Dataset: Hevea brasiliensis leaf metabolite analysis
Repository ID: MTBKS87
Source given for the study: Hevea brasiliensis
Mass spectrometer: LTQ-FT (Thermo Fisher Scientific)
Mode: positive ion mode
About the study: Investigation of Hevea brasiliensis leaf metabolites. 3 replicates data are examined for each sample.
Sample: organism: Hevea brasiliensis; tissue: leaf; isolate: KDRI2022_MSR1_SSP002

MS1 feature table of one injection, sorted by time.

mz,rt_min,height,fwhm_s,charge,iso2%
1125.653,27.65,3.3e3,40,-,-
391.284,27.65,3.1e3,17,-,-
822.910,27.69,3.4e3,15,-,-
635.297,27.69,3.0e3,14,-,-
553.262,27.72,1.7e4,64,3,-
540.947,27.72,1.1e4,71,-,-
822.411,27.72,8.1e3,15,-,-
570.326,27.72,7.7e3,21,-,-
510.180,27.72,6.5e3,10,-,-
415.198,27.72,6.0e3,51,-,-
439.231,27.72,4.1e3,8,-,-
376.022,27.72,3.3e3,16,-,-
378.018,27.72,3.2e3,16,-,-
609.238,27.72,3.1e3,17,1,-
810.340,27.72,3.0e3,19,2,-
480.169,27.75,6.3e3,11,-,-
1123.725,27.75,4.3e3,13,1,-
609.305,27.75,3.1e3,10,-,-
203.097,27.75,3.1e3,8,-,-
304.634,27.78,8.1e3,20,2,-
405.447,27.78,4.7e3,31,-,-
623.165,27.78,3.6e3,14,-,-
832.900,27.78,2.8e3,14,-,-
556.239,27.82,1.7e4,16,1,-
405.459,27.82,4.8e3,8,-,-
503.191,27.91,4.7e3,16,-,-
617.340,27.91,3.7e3,18,-,-
561.187,27.91,3.0e3,20,-,-
832.397,27.95,2.8e3,15,-,-
382.029,27.98,5.9e3,22,-,-
405.457,27.98,4.6e3,21,-,-
298.189,27.98,3.3e3,23,-,-
627.156,28.05,1.9e4,11,-,-
649.138,28.05,6.3e3,11,-,-
379.039,28.08,2.1e4,18,-,-
563.210,28.08,1.9e4,9,-,-
464.213,28.08,1.7e4,9,1,-
558.255,28.08,9.8e3,9,-,-
867.215,28.08,3.8e3,9,-,-
492.340,28.08,3.5e3,31,-,-
